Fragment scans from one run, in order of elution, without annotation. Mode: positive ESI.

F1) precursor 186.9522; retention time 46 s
97.9745 (21), 114.9670 (38), 115.9497 (18), 116.9489 (17), 118.9310 (16), 119.9691 (21), 120.9707 (36), 128.9476 (58), 133.9272 (33), 135.9481 (23), 141.9612 (22), 141.9835 (17), 142.9650 (17), 144.9568 (20), 145.9299 (100), 145.9515 (54), 146.9578 (16), 159.9723 (20), 163.9387 (98), 163.9615 (39), 181.9483 (67), 182.9844 (23)

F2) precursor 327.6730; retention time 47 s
188.1265 (13), 206.1378 (5), 216.1022 (5), 225.1100 (100), 226.1151 (6), 244.0868 (6), 246.1246 (3), 285.1085 (3), 327.6776 (19)

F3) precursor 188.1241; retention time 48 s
102.0523 (13), 118.9941 (4), 147.9467 (2), 170.1146 (18), 171.1163 (3), 188.1268 (100)

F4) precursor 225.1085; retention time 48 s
86.0573 (5), 114.0211 (5), 142.0008 (7), 142.0191 (16), 143.0192 (8), 160.0308 (9), 174.0718 (6), 188.1267 (21), 190.1331 (6), 206.0590 (7), 206.1036 (8), 206.1448 (3), 209.0774 (4), 209.1014 (6), 214.0564 (6), 214.0733 (6), 225.1102 (100)

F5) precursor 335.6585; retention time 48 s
102.0508 (5), 129.9885 (5), 148.0052 (4), 170.1171 (10), 171.0159 (5), 205.0678 (5), 206.0606 (5), 206.1368 (100), 207.1454 (9), 207.1722 (4), 210.0392 (4), 212.0363 (15), 215.0707 (5), 217.0180 (6), 230.0475 (17), 233.1084 (7), 240.0515 (6), 242.0450 (19), 258.0600 (8), 260.0549 (22), 283.0661 (5), 290.0905 (5)

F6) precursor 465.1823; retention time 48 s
146.9930 (20), 188.1281 (31), 195.0351 (22), 197.1278 (28), 202.9751 (19), 204.0690 (21), 212.0371 (34), 229.0424 (24), 242.0480 (27), 243.1291 (17), 259.0446 (65), 260.0537 (100), 262.0563 (28), 277.0583 (31), 315.0402 (42), 316.1079 (30), 334.1161 (64), 335.1182 (64), 389.1104 (27), 446.1606 (17), 447.1801 (31), 463.1946 (27)

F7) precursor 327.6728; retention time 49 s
188.1277 (10), 206.1342 (6), 214.0755 (4), 225.1111 (100), 226.1180 (3), 244.0829 (4), 327.6776 (13)

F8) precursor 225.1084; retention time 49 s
141.0223 (6), 142.0168 (11), 143.0558 (6), 164.0290 (4), 175.8577 (4), 187.0690 (4), 188.1288 (16), 188.1665 (5), 189.1322 (6), 214.0772 (12), 225.1098 (100)

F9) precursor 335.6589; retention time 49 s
102.0562 (5), 124.0706 (5), 150.0178 (8), 172.0011 (5), 184.0031 (7), 185.9847 (5), 189.1330 (6), 190.1280 (7), 202.0502 (6), 206.1369 (100), 207.1408 (16), 210.0390 (12), 212.0407 (10), 230.0567 (5), 233.0942 (7), 240.0283 (18), 242.0438 (9), 243.0460 (7), 260.0568 (19), 278.0666 (5), 308.9034 (5), 331.1700 (6)

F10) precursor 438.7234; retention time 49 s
188.1278 (10), 206.1381 (100), 207.1396 (9), 212.0352 (7), 228.1185 (4), 229.1217 (4), 230.0447 (4), 231.1268 (5), 260.0585 (24), 335.1267 (16), 390.1146 (8)

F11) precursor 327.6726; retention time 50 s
102.0535 (4), 188.1236 (5), 206.1337 (8), 214.0778 (4), 225.1110 (100), 226.1090 (3), 228.1277 (3), 244.0845 (9), 262.0922 (5), 327.6746 (18)

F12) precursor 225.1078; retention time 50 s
102.0596 (4), 142.0154 (12), 170.1145 (5), 171.1158 (3), 184.9887 (5), 188.1263 (20), 189.1273 (7), 202.9708 (5), 204.0892 (9), 206.0370 (4), 209.0931 (6), 209.1050 (7), 214.0808 (5), 225.1089 (100)

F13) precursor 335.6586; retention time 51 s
153.9910 (10), 158.9963 (14), 172.0075 (13), 185.9786 (7), 188.1247 (23), 202.0567 (8), 206.1368 (100), 207.1391 (28), 208.1424 (9), 212.0376 (14), 213.0316 (9), 230.0418 (15), 233.0917 (9), 242.0445 (15), 245.0561 (8), 260.0569 (55), 261.0706 (10), 262.0576 (10), 283.0695 (11), 287.0501 (9), 291.1071 (8), 317.1116 (19)

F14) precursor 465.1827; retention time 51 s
188.1227 (22), 188.1903 (19), 201.0437 (27), 202.0500 (19), 204.0538 (23), 206.1327 (30), 212.0346 (36), 230.0431 (20), 233.0731 (17), 243.0376 (16), 243.1293 (26), 247.0442 (18), 259.0497 (23), 260.0620 (93), 261.1398 (27), 277.0535 (18), 278.0666 (27), 316.1081 (18), 334.1137 (48), 335.1206 (23), 389.1018 (20), 465.1893 (100)

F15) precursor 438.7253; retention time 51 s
170.1160 (5), 188.1268 (8), 202.0521 (5), 205.0635 (4), 206.1375 (100), 207.1377 (7), 212.0353 (11), 229.1225 (5), 230.0441 (7), 230.1215 (8), 231.1237 (4), 233.0927 (4), 242.0481 (10), 260.0564 (18), 261.0608 (4), 262.0646 (4), 335.1288 (12)

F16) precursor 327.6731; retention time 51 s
142.0146 (5), 188.1263 (13), 189.1349 (5), 225.1117 (100), 225.1830 (3), 226.1156 (15), 227.1073 (6), 244.0806 (21), 262.0959 (6), 327.6722 (29)

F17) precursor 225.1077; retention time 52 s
113.9850 (11), 114.0225 (14), 139.0005 (6), 142.0118 (12), 160.0708 (6), 161.0316 (3), 163.0948 (7), 164.7954 (1), 170.1142 (3), 171.0829 (10), 178.0345 (8), 186.0794 (12), 188.1277 (36), 189.1330 (17), 189.1634 (13), 207.1004 (10), 225.1099 (100)

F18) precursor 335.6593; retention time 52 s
76.0756 (9), 102.0507 (8), 148.0028 (6), 152.1068 (9), 154.9993 (10), 187.9863 (6), 188.1261 (22), 202.0531 (16), 203.9976 (11), 206.1365 (100), 207.1347 (13), 212.0383 (21), 230.0548 (11), 242.0519 (30), 260.0568 (40), 261.0502 (12), 262.0143 (6), 278.0621 (19), 279.0743 (6), 300.0972 (7), 320.2747 (8), 333.1308 (8)

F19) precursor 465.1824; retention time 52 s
86.0580 (14), 184.9985 (15), 188.1262 (27), 202.0454 (13), 206.1376 (41), 212.0347 (22), 230.0430 (25), 241.0440 (15), 259.0460 (43), 260.0562 (15), 260.1568 (19), 261.1398 (33), 279.0534 (13), 283.0896 (13), 303.0932 (12), 325.1195 (12), 334.1183 (63), 335.1303 (33), 371.1197 (13), 428.1667 (17), 446.1754 (26), 465.1871 (100)

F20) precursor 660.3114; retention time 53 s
213.0743 (6), 248.0617 (4), 250.0497 (10), 267.1192 (6), 268.0629 (10), 277.0968 (7), 304.0984 (5), 321.1191 (8), 322.1085 (14), 325.1240 (12), 326.1085 (4), 327.1153 (5), 334.1086 (6), 422.1949 (4), 437.1769 (6), 438.1768 (7), 440.1934 (4), 453.1865 (8), 454.1875 (20), 455.1842 (100), 456.1831 (36), 457.1838 (16)

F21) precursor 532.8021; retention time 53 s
188.1228 (10), 189.1258 (3), 225.1095 (100), 226.0758 (4), 226.1076 (3), 227.1076 (9), 244.0832 (11), 327.6749 (82), 328.1749 (25), 328.6713 (4), 329.6788 (3), 435.2318 (4)

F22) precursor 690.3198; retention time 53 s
206.1356 (8), 244.0822 (60), 245.0864 (10), 262.0965 (8), 262.1364 (9), 280.0556 (8), 298.0817 (12), 300.0674 (8), 305.1571 (8), 319.1475 (9), 374.1426 (44), 392.1562 (8), 432.2004 (10), 448.1740 (9), 449.2159 (72), 450.2210 (18), 485.1954 (100), 485.2968 (12), 486.1610 (16), 486.1887 (14), 487.1891 (31), 488.1986 (12)

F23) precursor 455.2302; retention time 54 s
175.0985 (8), 188.1259 (7), 206.1361 (11), 207.1400 (10), 238.0536 (10), 248.1029 (6), 250.0481 (28), 251.1994 (6), 253.1122 (8), 255.0503 (6), 266.1199 (6), 268.0562 (10), 287.1552 (11), 304.0923 (8), 305.1582 (6), 336.1054 (6), 360.1466 (14), 365.1303 (7), 435.2265 (100), 436.2322 (25), 437.1682 (6), 437.2267 (13)

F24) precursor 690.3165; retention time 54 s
206.1290 (9), 215.0779 (7), 226.0648 (7), 226.0934 (6), 244.0834 (53), 260.0551 (8), 262.0966 (5), 273.0842 (6), 274.0029 (6), 280.0679 (14), 345.1487 (6), 347.1503 (6), 356.1335 (7), 374.1444 (54), 375.1541 (18), 431.2012 (5), 435.0556 (8), 449.2167 (61), 485.1925 (100), 486.1908 (7), 486.2241 (5), 487.1923 (51)

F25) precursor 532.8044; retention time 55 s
188.1262 (7), 225.1089 (100), 226.1107 (3), 226.1222 (3), 227.1070 (5), 244.0800 (8), 245.0852 (5), 327.6749 (62), 328.1781 (32), 328.6779 (5), 329.6703 (4), 330.1716 (4)

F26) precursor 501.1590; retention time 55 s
162.0976 (12), 165.9680 (24), 188.1217 (16), 189.1293 (9), 206.1333 (10), 212.0327 (8), 228.1073 (16), 230.0541 (19), 242.0448 (8), 258.0600 (9), 260.0523 (30), 278.0664 (16), 296.0331 (50), 296.1056 (13), 296.9972 (13), 298.0241 (33), 337.0622 (8), 339.0590 (10), 464.1826 (9), 465.1871 (100), 466.1830 (40), 467.1865 (13)

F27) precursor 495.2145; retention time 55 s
169.0154 (12), 172.8602 (11), 196.0620 (7), 201.1248 (8), 214.0715 (19), 226.0727 (15), 228.1178 (8), 229.1108 (8), 244.0840 (36), 262.0920 (16), 285.1077 (17), 288.1602 (8), 288.1897 (10), 290.0865 (57), 291.0930 (8), 306.0525 (9), 308.0810 (10), 308.1029 (10), 319.1496 (9), 374.1445 (38), 449.2155 (100), 450.2289 (22)

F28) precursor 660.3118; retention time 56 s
248.0568 (5), 249.0556 (4), 250.0545 (24), 267.0446 (4), 268.0626 (9), 277.1104 (4), 304.0963 (7), 307.1070 (11), 322.1148 (15), 325.1210 (10), 335.1032 (5), 380.1205 (4), 382.1150 (5), 417.1706 (4), 419.1542 (6), 437.1728 (16), 453.1868 (8), 454.1877 (25), 455.1862 (100), 456.1365 (5), 456.1859 (29), 457.1839 (15)

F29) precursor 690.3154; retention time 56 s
187.9898 (7), 214.0717 (15), 217.0859 (7), 244.0842 (29), 262.0979 (13), 282.0542 (6), 304.1678 (6), 319.1488 (8), 347.1317 (6), 351.0212 (8), 356.1324 (9), 357.1400 (6), 374.1497 (33), 375.1458 (15), 449.2074 (27), 450.2190 (12), 465.1633 (6), 484.1312 (6), 485.1930 (100), 486.1976 (27), 487.1889 (8), 579.2091 (5)

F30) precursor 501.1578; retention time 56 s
172.0071 (13), 188.1221 (22), 205.0569 (15), 209.9429 (20), 228.1171 (29), 230.0437 (20), 232.0415 (15), 237.1198 (16), 242.0497 (13), 258.0651 (27), 260.0530 (74), 278.0263 (52), 278.0828 (15), 296.0310 (72), 298.0297 (38), 300.0241 (12), 301.0794 (24), 429.1624 (21), 447.1760 (17), 465.1829 (100), 466.1852 (32), 482.2126 (13)

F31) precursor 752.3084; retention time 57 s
221.9790 (4), 244.0846 (23), 285.9831 (5), 324.0414 (14), 341.0455 (7), 342.0491 (100), 343.0477 (7), 343.0730 (7), 344.0424 (5), 345.1746 (4), 360.0600 (19), 361.0757 (5), 365.0557 (4), 383.0859 (7), 385.0792 (5), 491.1530 (6), 545.1663 (4), 547.1860 (77), 548.1841 (29), 549.1808 (8), 551.5365 (4), 650.2944 (6)

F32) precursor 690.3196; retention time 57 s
209.9967 (8), 210.0443 (9), 214.0639 (10), 244.0835 (69), 245.0879 (15), 262.0900 (8), 272.0742 (20), 300.0661 (14), 319.1490 (14), 356.1299 (8), 374.1492 (26), 375.1546 (8), 395.0914 (9), 431.1991 (7), 432.2040 (7), 449.2109 (61), 450.2186 (8), 485.0430 (9), 485.1927 (100), 486.1902 (26), 487.1898 (46), 488.7919 (7)

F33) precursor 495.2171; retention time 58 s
142.0178 (8), 169.0117 (9), 206.1407 (9), 214.0732 (40), 244.0790 (26), 246.0733 (11), 281.1125 (10), 288.9839 (9), 289.0344 (6), 289.2480 (8), 290.0558 (7), 290.0835 (31), 290.1541 (15), 291.0923 (11), 309.0936 (12), 331.1251 (7), 356.1299 (12), 374.1359 (19), 429.0414 (7), 449.2169 (100), 457.1661 (8), 495.2139 (17)

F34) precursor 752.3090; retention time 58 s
211.9911 (4), 228.1172 (7), 229.9935 (3), 244.0844 (16), 306.0311 (4), 311.0185 (3), 324.0610 (6), 325.0508 (3), 342.0515 (77), 343.0562 (10), 344.0490 (10), 346.0460 (5), 360.0667 (16), 362.0484 (9), 383.0706 (4), 489.1486 (4), 547.1844 (100), 548.1839 (15), 549.1840 (15), 549.2414 (5)

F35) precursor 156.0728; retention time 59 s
156.0742 (100), 156.1012 (16)

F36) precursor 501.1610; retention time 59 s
174.0232 (15), 188.1277 (27), 190.0137 (12), 205.0644 (33), 228.1175 (21), 230.0461 (28), 242.0426 (29), 260.0604 (52), 278.0672 (15), 280.0261 (11), 296.0354 (100), 297.0454 (19), 298.0371 (26), 335.1265 (39), 337.0701 (12), 339.0563 (15), 390.1178 (12), 391.1291 (15), 465.1904 (85), 466.1419 (11), 466.1905 (33), 467.1755 (13)

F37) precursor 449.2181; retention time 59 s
206.1468 (14), 228.1214 (13), 244.0947 (100), 244.2324 (9), 245.0972 (24), 246.0911 (33), 248.8821 (5), 285.1039 (9), 285.1953 (11)

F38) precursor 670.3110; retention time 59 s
188.1336 (17), 212.0338 (20), 242.0462 (22), 244.1018 (11), 260.0532 (68), 261.0464 (14), 262.0764 (12), 335.1208 (12), 372.1213 (15), 388.1275 (9), 390.1063 (11), 448.1764 (9), 461.9940 (9), 463.2017 (11), 464.0746 (10), 464.1971 (23), 465.1859 (100), 466.1824 (41), 466.2187 (13), 467.0504 (9), 467.1985 (20), 489.1545 (8)

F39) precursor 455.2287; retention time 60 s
185.0823 (5), 203.0581 (5), 206.1326 (22), 221.0468 (5), 228.1152 (11), 230.0979 (8), 248.1068 (11), 253.0584 (5), 266.0712 (7), 268.0605 (11), 278.1128 (7), 302.1503 (5), 305.1638 (11), 322.1138 (6), 332.1580 (5), 333.1141 (5), 351.6530 (8), 360.1593 (8), 435.2260 (100), 436.2316 (15), 436.2858 (5), 453.1899 (9)

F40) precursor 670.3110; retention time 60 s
188.1264 (8), 202.0509 (14), 212.0423 (8), 230.0460 (44), 231.0490 (10), 232.0494 (9), 242.0409 (24), 258.0495 (9), 260.0559 (14), 274.0378 (9), 280.0779 (9), 318.1035 (8), 335.1286 (38), 394.0386 (12), 447.1818 (17), 449.2205 (8), 463.1850 (17), 465.1898 (100), 466.1935 (29), 467.1812 (15), 467.2265 (9), 478.1815 (7)

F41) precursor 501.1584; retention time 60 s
183.9880 (15), 188.1236 (25), 197.0025 (18), 212.0337 (33), 216.1055 (17), 231.0440 (19), 242.0425 (53), 258.0622 (20), 260.0549 (87), 262.0329 (15), 262.0685 (22), 278.0182 (18), 278.0670 (25), 292.0944 (17), 295.0303 (15), 296.0337 (44), 298.0344 (21), 335.1167 (22), 390.1125 (25), 465.1838 (100), 466.1861 (27), 501.1551 (18)

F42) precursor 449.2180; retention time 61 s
206.1374 (15), 206.1640 (10), 228.1088 (7), 244.0919 (100), 245.0585 (12), 245.1034 (9), 246.0934 (7)

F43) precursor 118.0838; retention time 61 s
91.0511 (34), 91.4997 (5), 91.6873 (5), 118.0843 (100)

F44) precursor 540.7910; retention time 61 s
181.9955 (4), 182.0223 (5), 205.0610 (8), 206.1365 (100), 207.1417 (17), 212.0359 (6), 233.0681 (4), 240.0312 (4), 260.0538 (22), 333.1551 (4), 335.1245 (9), 335.1763 (7), 335.6636 (8), 336.1519 (6), 337.1286 (7), 390.1143 (6), 399.1709 (4), 463.1980 (5), 465.1847 (48), 466.1869 (15), 467.1844 (7), 523.1375 (5)

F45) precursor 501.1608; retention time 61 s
168.0031 (13), 188.1255 (42), 205.0571 (13), 212.0718 (10), 228.1193 (33), 229.1273 (23), 230.0432 (12), 240.0289 (30), 258.0563 (15), 260.0578 (32), 278.0612 (29), 294.0318 (10), 296.0322 (65), 298.0355 (23), 335.1274 (24), 356.0341 (16), 390.1164 (14), 465.1872 (100), 465.2435 (10), 466.0938 (12), 466.1898 (12), 467.1964 (10)

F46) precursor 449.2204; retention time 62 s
206.1233 (10), 244.0922 (100), 245.1806 (5), 246.0862 (29), 248.2927 (4), 248.8073 (5), 278.0685 (13), 447.2191 (7)

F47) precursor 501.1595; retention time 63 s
172.0027 (15), 188.1248 (10), 212.0339 (20), 218.0646 (10), 228.0252 (9), 228.1136 (31), 230.0428 (9), 242.0393 (22), 259.0521 (10), 260.0508 (46), 262.7339 (8), 278.0702 (9), 296.0354 (52), 296.1054 (13), 297.0357 (13), 298.0379 (8), 335.1162 (20), 453.2232 (9), 465.1843 (100), 466.1875 (18), 467.1836 (9), 501.1599 (12)

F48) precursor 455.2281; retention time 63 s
183.1101 (9), 195.0546 (13), 206.1302 (32), 228.1157 (31), 230.0882 (18), 238.0495 (15), 246.0948 (8), 248.1111 (9), 249.0850 (11), 250.0655 (11), 266.0640 (9), 274.0906 (15), 278.0918 (15), 305.1628 (23), 317.0933 (8), 322.1070 (10), 325.1132 (9), 419.2147 (11), 435.2319 (100), 435.2896 (12), 436.2249 (31), 437.2207 (22)

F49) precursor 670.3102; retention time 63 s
206.1305 (15), 212.0345 (35), 228.1171 (18), 230.0467 (26), 240.0352 (18), 260.0570 (30), 263.0232 (14), 299.0717 (15), 317.1178 (14), 335.0885 (14), 335.1219 (41), 336.1532 (20), 395.9931 (22), 429.2164 (18), 447.1836 (25), 449.2287 (19), 464.1328 (23), 464.1705 (20), 465.1910 (100), 466.1993 (35), 623.0270 (14), 668.1252 (14)

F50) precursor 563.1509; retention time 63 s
212.0306 (15), 214.0463 (21), 227.1791 (31), 232.1862 (9), 242.0416 (29), 244.0834 (16), 247.0497 (28), 260.0541 (100), 356.0605 (11), 358.0181 (26), 359.0302 (8), 360.0993 (26), 360.2070 (18), 450.2271 (18), 464.1786 (32), 465.1883 (68), 467.2007 (13), 487.1678 (16), 488.1406 (20), 560.1426 (11), 561.1517 (20), 563.1571 (33)

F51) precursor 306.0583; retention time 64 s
173.9819 (21), 185.9846 (34), 186.9954 (20), 201.0460 (51), 202.1113 (34), 206.1374 (49), 212.0166 (23), 230.0436 (73), 248.0535 (18), 253.0598 (17), 258.0412 (42), 260.0565 (84), 261.1473 (18), 277.0593 (21), 278.0654 (82), 301.0757 (11), 306.0574 (100)

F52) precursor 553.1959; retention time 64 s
144.9269 (22), 199.0468 (19), 228.1198 (100), 229.1296 (19), 230.1256 (10), 324.1292 (24), 348.0730 (66), 349.1656 (6), 351.2437 (12), 490.1531 (9)

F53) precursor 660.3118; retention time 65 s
220.0458 (18), 248.0582 (22), 249.0520 (22), 250.0521 (96), 250.1037 (11), 251.0540 (17), 268.0645 (21), 321.1127 (12), 325.1157 (31), 335.1028 (10), 342.0433 (10), 357.1632 (22), 389.1443 (19), 414.0911 (13), 416.0553 (11), 419.1619 (10), 438.1715 (15), 453.1954 (40), 454.1866 (33), 455.1808 (100), 456.1749 (30), 457.1905 (26)

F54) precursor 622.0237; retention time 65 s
187.9648 (9), 213.0069 (4), 227.9204 (5), 229.9191 (3), 253.0472 (7), 289.9359 (8), 292.9258 (7), 331.9521 (4), 333.9418 (11), 349.9605 (6), 394.0458 (5), 395.9559 (5), 413.9753 (9), 415.9625 (7), 419.1401 (5), 420.1855 (5), 475.9865 (4), 514.0986 (3), 540.0025 (7), 541.0215 (4), 622.0285 (100)

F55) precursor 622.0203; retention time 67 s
207.9818 (5), 225.9220 (6), 227.9533 (3), 230.1150 (4), 250.9180 (4), 267.9405 (4), 282.0342 (3), 287.9479 (4), 307.9524 (5), 333.1563 (5), 339.0377 (5), 373.9576 (8), 393.9610 (9), 413.9788 (8), 415.9768 (7), 455.9848 (10), 466.2040 (8), 475.9954 (8), 478.0913 (4), 493.1463 (4), 540.0010 (20), 622.0247 (100)

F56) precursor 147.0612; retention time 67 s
89.0575 (24), 101.0618 (32), 111.0420 (45), 120.0997 (24), 129.0122 (5), 129.0530 (100), 130.0018 (9)

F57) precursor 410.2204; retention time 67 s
146.0598 (9), 188.0711 (24), 204.0956 (25), 205.0972 (15), 206.1363 (100), 207.1378 (32), 214.0306 (10), 228.1094 (8), 242.8032 (4), 348.2228 (14), 362.1425 (19), 364.0367 (11)

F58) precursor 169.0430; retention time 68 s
123.1135 (14), 152.0736 (20), 169.0446 (100)

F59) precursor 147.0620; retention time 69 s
83.0488 (7), 101.0583 (22), 111.0451 (35), 129.0532 (100)

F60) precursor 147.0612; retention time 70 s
101.0588 (80), 111.0410 (20), 128.9812 (10), 129.0522 (100), 129.0743 (17), 129.8488 (6), 130.0043 (18), 130.8319 (8), 147.0640 (28)

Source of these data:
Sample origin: Homo sapiens
Instrument: maXis
Study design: Skin swab extracts from human subjects, including lesions, were analysed by LC-MS/MS for untargeted metabolomics. Swabs were arranged on two plates, with blanks, pooled QCs, saline and lotion controls.
Preparation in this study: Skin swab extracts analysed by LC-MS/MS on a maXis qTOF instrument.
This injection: material: skin swab extract
Project: skin swabs
MassIVE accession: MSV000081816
